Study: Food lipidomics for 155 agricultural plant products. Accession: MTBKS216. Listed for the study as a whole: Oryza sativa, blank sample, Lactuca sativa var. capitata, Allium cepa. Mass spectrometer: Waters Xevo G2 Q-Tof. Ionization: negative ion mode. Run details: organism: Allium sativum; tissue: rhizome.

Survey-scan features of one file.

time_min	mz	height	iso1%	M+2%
13.37	174.956	3.0e2	-	-
13.37	322.711	2.9e2	-	-
13.37	219.847	2.8e2	-	-
13.37	146.936	2.6e2	-	-
13.37	341.046	1.3e2	-	-
13.37	121.035	1.4e2	-	-
13.37	299.005	1.2e2	-	-
13.38	134.033	2.1e2	-	-
13.38	197.807	1.4e2	-	-
13.38	116.025	1.0e2	-	-
13.39	221.844	2.4e2	-	-
13.39	122.895	2.2e2	-	-
13.39	168.885	3.6e2	-	-
13.39	106.042	1.4e2	-	-
13.40	142.879	1.4e2	-	-
13.41	278.739	1.8e2	-	-
13.41	320.709	5.0e2	-	-
13.41	162.841	3.3e2	-	-
13.41	280.740	1.4e2	-	-
13.42	141.866	3.3e2	-	-
13.42	160.842	3.2e2	-	-
13.42	189.855	2.1e2	-	-
13.42	136.863	1.5e2	-	-
13.42	123.901	1.1e2	-	-
13.42	168.890	3.4e2	-	-
13.42	197.811	2.7e2	-	-
13.42	206.973	2.0e2	-	-
13.43	243.900	4.2e2	-	-
13.43	141.873	1.9e2	-	-
13.44	278.737	1.5e2	-	-
13.45	142.884	2.4e2	-	-
13.45	221.845	2.0e2	-	-
13.45	144.884	1.7e2	-	-
13.46	162.840	2.7e2	-	-
13.46	148.054	1.2e2	-	-
13.47	136.050	3.1e2	-	-
13.47	146.945	1.0e2	-	-
13.47	106.044	2.4e2	-	-
13.47	195.809	1.6e2	-	-
13.48	219.846	4.6e2	-	-
13.48	170.886	2.0e2	-	-
13.48	274.744	2.4e2	-	-
13.48	107.022	1.1e2	-	-
13.49	243.894	1.3e2	-	-
13.49	146.969	2.8e2	-	-
13.49	142.883	2.1e2	-	-
13.50	276.740	2.5e2	-	-
13.50	130.042	2.1e2	-	-
13.50	159.889	1.6e2	-	-
13.51	195.906	2.8e2	-	-
13.51	174.950	1.7e2	-	-
13.52	107.027	2.3e2	-	-
13.52	121.043	1.4e2	-	-
13.52	141.867	3.6e2	-	-
13.52	137.010	1.6e2	-	-
13.53	136.052	2.3e2	-	-
13.53	146.971	1.4e2	-	-
13.54	182.922	4.2e2	-	-
13.54	232.758	1.7e2	-	-
13.55	210.948	3.2e2	-	-
13.56	144.883	3.1e2	-	-
13.56	221.842	2.2e2	-	-
13.56	187.858	3.2e2	-	-
13.56	142.887	2.7e2	-	-
13.56	143.867	1.8e2	-	-
13.56	195.905	1.3e2	-	-
13.56	137.010	1.1e2	-	-
13.57	195.809	1.8e2	-	-
13.57	142.880	1.3e2	-	-
13.57	168.887	2.2e2	-	-
13.58	106.040	2.4e2	-	-
13.58	197.806	2.4e2	-	-
13.58	121.036	2.2e2	-	-
13.59	174.960	2.4e2	-	-
13.60	143.866	1.6e2	-	-
13.60	324.711	1.6e2	-	-
13.60	180.924	4.5e2	-	-
13.60	181.056	2.8e2	-	-
13.61	210.949	3.6e2	-	-
13.61	203.942	1.4e2	-	-
13.61	221.843	2.9e2	-	-
13.62	320.715	2.4e2	-	-
13.62	166.909	1.5e2	-	-
13.62	122.892	2.5e2	-	-
13.62	142.883	2.1e2	-	-
13.63	195.904	1.1e2	-	-
13.64	174.954	2.1e2	-	-
13.64	214.878	2.4e2	-	-
13.64	234.759	1.3e2	-	-
13.65	206.974	2.2e2	-	-
13.66	210.946	4.6e2	-	-
13.66	203.936	2.2e2	-	-
13.67	160.841	3.4e2	-	-
13.67	276.738	1.8e2	-	-
13.67	341.041	1.1e2	-	-
13.67	136.861	3.4e2	-	-
13.67	322.717	3.0e2	-	-
13.67	189.855	2.4e2	-	-
13.67	178.978	2.0e2	-	-
13.68	221.844	2.6e2	-	-
13.68	134.035	1.7e2	-	-
13.68	148.050	1.4e2	-	-
13.68	102.950	1.4e2	-	-
13.68	137.011	2.1e2	-	-
13.68	166.910	1.7e2	-	-
13.68	143.865	1.5e2	-	-
13.69	144.883	3.5e2	-	-
13.69	142.881	1.5e2	-	-
13.69	320.720	3.9e2	-	-
13.69	195.909	3.6e2	-	-
13.69	322.707	1.1e2	-	-
13.70	106.039	3.7e2	-	-
13.70	232.763	2.3e2	-	-
13.71	210.951	3.9e2	-	-
13.71	161.885	1.5e2	-	-
13.71	197.806	2.9e2	-	-
13.71	232.769	2.8e2	-	-
13.71	324.714	1.6e2	-	-
13.72	189.860	3.9e2	-	-
13.72	219.845	3.3e2	-	-
13.72	144.876	2.9e2	-	-
13.72	234.764	1.6e2	-	-
13.73	195.809	2.0e2	-	-
13.73	203.942	1.2e2	-	-
13.73	230.765	1.7e2	-	-
13.74	187.860	3.5e2	-	-
13.74	341.055	1.2e2	-	-
13.74	107.026	2.9e2	-	-
13.75	168.887	2.3e2	-	-
13.75	119.026	1.0e2	-	-
13.75	141.870	2.7e2	-	-
13.76	182.922	4.4e2	-	-
13.76	320.719	3.5e2	-	-
13.76	156.054	1.6e2	-	-
13.77	182.839	1.4e2	-	-
13.77	146.969	2.7e2	-	-
13.77	136.052	1.3e2	-	-
13.78	160.846	2.7e2	-	-
13.78	232.766	2.4e2	-	-
13.78	295.046	1.5e2	-	-
13.78	195.908	1.4e2	-	-
13.78	256.958	1.3e2	-	-
13.79	132.870	4.0e2	-	-
13.79	189.860	2.8e2	-	-
13.79	276.742	3.2e2	-	-
13.79	106.039	1.4e2	-	-
13.81	178.979	2.3e2	-	-
13.81	142.882	2.3e2	-	-
13.81	137.009	3.2e2	-	-
13.82	136.862	2.6e2	-	-
13.82	120.054	1.4e2	-	-
13.83	197.809	2.8e2	-	-
13.83	166.911	2.0e2	-	-
13.83	121.043	1.2e2	-	-
13.83	322.716	3.8e2	-	-
13.84	178.984	1.6e2	-	-
13.84	178.975	2.3e2	-	-
13.84	320.716	2.2e2	-	-
13.84	232.760	1.7e2	-	-
13.84	162.984	1.0e2	-	-
13.85	278.739	1.6e2	-	-
13.85	324.712	1.4e2	-	-
13.86	143.860	3.5e2	-	-
13.86	276.739	2.0e2	-	-
13.86	144.880	1.9e2	-	-
13.86	142.879	1.1e2	-	-
13.87	206.976	2.7e2	-	-
13.87	136.864	2.6e2	-	-
13.87	170.884	1.3e2	-	-
13.88	134.869	4.0e2	-	-
13.88	214.882	1.6e2	-	-
13.89	143.867	2.6e2	-	-
13.89	102.949	1.2e2	-	-
13.89	130.043	1.2e2	-	-
13.89	134.865	4.5e2	-	-
13.89	219.845	3.7e2	-	-
13.89	168.887	3.7e2	-	-
13.89	256.958	1.5e2	-	-
13.89	160.841	2.5e2	-	-
13.89	141.868	2.4e2	-	-
13.89	122.896	1.3e2	-	-
13.90	234.764	3.8e2	-	-
13.90	252.998	1.9e2	-	-
13.90	162.844	1.8e2	-	-
13.90	184.919	1.0e2	-	-
13.91	210.948	4.4e2	-	-
13.91	144.881	2.0e2	-	-
13.91	137.010	1.9e2	-	-
13.91	182.919	3.0e2	-	-
13.91	206.972	1.9e2	-	-
13.91	274.744	9.8e1	-	-
13.92	182.838	2.8e2	-	-
13.92	109.040	4.7e2	-	-
13.93	106.041	2.2e2	-	-
13.93	195.811	2.1e2	-	-
13.93	322.715	3.8e2	-	-
13.93	146.033	1.1e2	-	-
13.94	219.843	3.1e2	-	-
13.94	148.050	2.2e2	-	-
13.94	144.880	2.2e2	-	-
13.94	324.711	1.6e2	-	-
13.94	214.876	2.2e2	-	-
13.94	146.965	1.6e2	-	-
13.95	180.924	4.4e2	-	-
13.95	278.739	1.9e2	-	-
13.95	130.040	1.2e2	-	-
13.95	136.863	3.3e2	-	-
13.95	197.808	3.2e2	-	-
13.95	210.947	3.1e2	-	-
13.95	142.881	1.6e2	-	-
13.95	164.839	1.1e2	-	-
13.96	122.892	1.2e2	-	-
13.96	234.760	1.7e2	-	-
13.96	107.025	2.2e2	-	-
13.96	221.840	1.8e2	-	-
13.96	206.977	1.7e2	-	-
13.98	141.869	2.2e2	-	-
13.98	119.026	1.2e2	-	-
13.98	189.858	4.1e2	-	-
13.98	134.038	1.2e2	-	-
13.98	146.940	1.2e2	-	-
13.99	276.736	2.3e2	-	-
13.99	107.022	1.6e2	-	-
13.99	121.041	1.6e2	-	-
13.99	322.709	2.2e2	-	-
14.00	166.909	1.9e2	-	-
14.01	221.842	3.3e2	-	-
14.01	219.844	2.7e2	-	-
14.01	182.955	1.8e2	-	-
14.02	119.027	2.2e2	-	-
14.02	143.865	1.7e2	-	-
14.03	107.024	2.5e2	-	-
14.04	206.971	4.2e2	-	-
14.04	130.043	1.9e2	-	-
14.04	243.901	1.7e2	-	-
14.04	276.737	4.8e2	-	-
14.04	168.895	4.5e2	-	-
14.04	165.911	1.3e2	-	-
14.04	137.010	1.0e2	-	-
14.05	189.857	3.6e2	-	-
14.05	164.836	9.9e1	-	-
14.06	132.865	4.0e2	-	-
14.06	134.036	1.1e2	-	-
14.06	160.844	4.8e2	-	-
14.06	122.893	1.5e2	-	-
14.07	166.908	1.6e2	-	-
14.07	219.847	3.3e2	-	-
14.07	134.032	1.9e2	-	-
14.07	178.971	1.1e2	-	-
14.08	142.884	2.4e2	-	-
14.08	121.041	1.5e2	-	-
14.09	230.759	1.7e2	-	-
14.10	136.863	3.6e2	-	-
14.10	243.903	1.5e2	-	-
14.10	261.892	1.3e2	-	-
14.10	232.763	3.2e2	-	-
14.10	141.866	2.5e2	-	-
14.10	197.807	3.4e2	-	-
14.10	320.717	2.6e2	-	-
14.11	322.716	3.7e2	-	-
14.11	109.043	3.1e2	-	-
14.11	146.937	1.7e2	-	-
14.12	180.921	3.6e2	-	-
14.12	234.763	2.0e2	-	-
14.12	162.836	3.2e2	-	-
14.12	107.026	2.0e2	-	-
14.12	216.872	1.4e2	-	-
14.12	102.947	9.8e1	-	-
14.13	276.743	2.7e2	-	-
14.13	184.952	1.4e2	-	-
14.13	168.890	2.5e2	-	-
14.13	324.706	1.1e2	-	-
14.14	278.742	2.5e2	-	-
14.14	106.039	1.7e2	-	-
14.14	121.038	2.8e2	-	-
14.14	182.954	1.7e2	-	-
14.15	219.846	3.9e2	-	-
14.15	148.049	1.7e2	-	-
14.15	221.843	3.8e2	-	-
14.15	141.870	3.4e2	-	-
14.15	197.811	3.2e2	-	-
14.15	168.887	3.9e2	-	-
14.16	136.052	2.0e2	-	-
14.16	274.740	2.0e2	-	-
14.16	199.806	1.0e2	-	-
14.17	160.844	4.9e2	-	-
14.17	322.715	3.2e2	-	-
14.17	122.894	1.0e2	-	-
14.18	144.021	1.5e2	-	-
14.18	195.907	3.0e2	-	-
14.18	180.927	3.1e2	-	-
14.18	232.769	2.7e2	-	-
14.18	144.885	1.5e2	-	-
14.19	221.841	3.5e2	-	-
14.19	142.885	2.3e2	-	-
14.19	206.973	2.6e2	-	-
14.19	178.977	1.4e2	-	-
14.19	159.062	1.3e2	-	-
14.20	109.042	4.8e2	-	-
14.20	187.863	2.4e2	-	-
14.20	143.864	1.9e2	-	-
14.20	341.044	1.3e2	-	-
14.20	197.807	3.0e2	-	-
14.20	182.029	1.4e2	-	-
14.20	318.723	1.1e2	-	-
14.20	136.863	2.3e2	-	-
14.21	320.716	3.2e2	-	-
14.21	182.925	2.7e2	-	-
14.22	162.839	3.9e2	-	-
14.22	168.883	2.1e2	-	-
14.22	324.710	1.3e2	-	-
14.22	219.846	2.7e2	-	-
14.22	162.980	2.0e2	-	-
14.23	189.860	3.2e2	-	-
14.23	107.025	1.3e2	-	-
14.24	141.868	4.2e2	-	-
14.24	182.920	3.8e2	-	-
14.25	286.760	1.3e2	-	-
14.25	187.863	4.3e2	-	-
14.25	182.842	1.8e2	-	-
14.26	144.880	2.4e2	-	-
14.26	195.806	2.9e2	-	-
14.26	214.879	2.3e2	-	-
14.26	199.808	2.1e2	-	-
14.26	143.866	1.8e2	-	-
14.27	122.894	2.6e2	-	-
14.27	121.043	1.1e2	-	-
14.27	276.738	2.7e2	-	-
14.27	318.718	1.8e2	-	-
14.28	221.841	2.6e2	-	-
14.28	180.838	4.8e2	-	-
14.29	197.893	3.8e2	-	-
14.30	221.847	3.1e2	-	-
14.30	180.842	4.1e2	-	-
14.30	214.882	3.3e2	-	-
14.31	141.865	2.2e2	-	-
14.31	136.049	2.0e2	-	-
14.31	197.810	3.0e2	-	-
14.31	195.809	1.6e2	-	-
14.31	107.022	1.1e2	-	-
14.32	324.711	1.9e2	-	-
14.33	199.808	2.6e2	-	-
14.34	197.805	3.6e2	-	-
14.34	189.859	1.7e2	-	-
14.35	322.711	4.8e2	-	-
14.35	102.946	1.2e2	-	-
14.36	182.919	3.6e2	-	-
14.36	121.039	1.7e2	-	-
14.36	203.941	3.6e2	-	-
14.36	130.042	1.7e2	-	-
14.36	214.875	1.7e2	-	-
14.36	341.040	1.8e2	-	-
14.37	160.843	4.8e2	-	-
14.37	322.717	4.2e2	-	-
14.37	142.880	1.3e2	-	-
14.38	187.863	2.9e2	-	-
14.38	107.023	2.1e2	-	-
14.38	102.947	1.2e2	-	-
14.39	146.940	2.9e2	-	-
14.39	136.048	2.6e2	-	-
14.39	148.048	2.2e2	-	-
14.39	125.871	2.1e2	-	-
14.39	178.976	1.9e2	-	-
14.39	197.806	3.3e2	-	-
14.39	232.762	2.0e2	-	-
14.39	206.974	3.1e2	-	-
14.40	168.885	3.4e2	-	-
14.40	157.053	1.2e2	-	-
14.41	195.805	3.6e2	-	-
14.41	182.914	3.5e2	-	-
14.41	141.019	1.4e2	-	-
14.41	257.816	2.6e2	-	-
14.41	189.858	2.1e2	-	-
14.41	132.859	3.6e2	-	-
14.41	141.868	3.4e2	-	-
14.42	174.959	2.0e2	-	-
14.42	214.873	1.7e2	-	-
14.42	195.814	2.6e2	-	-
14.43	216.878	2.1e2	-	-
14.44	136.863	2.9e2	-	-
14.44	197.810	2.4e2	-	-
14.44	142.881	2.3e2	-	-
14.44	162.840	4.2e2	-	-
14.44	199.808	1.7e2	-	-
14.44	180.920	2.2e2	-	-
14.44	107.023	1.3e2	-	-
14.45	206.968	3.3e2	-	-
14.45	322.717	3.3e2	-	-
14.45	214.885	1.5e2	-	-
14.46	144.878	3.0e2	-	-
14.46	178.978	2.9e2	-	-
14.46	197.806	2.4e2	-	-
14.46	261.889	1.8e2	-	-
14.46	295.045	1.8e2	-	-
14.46	125.872	1.4e2	-	-
14.48	168.887	4.6e2	-	-
14.48	195.809	2.4e2	-	-
14.48	134.035	1.6e2	-	-
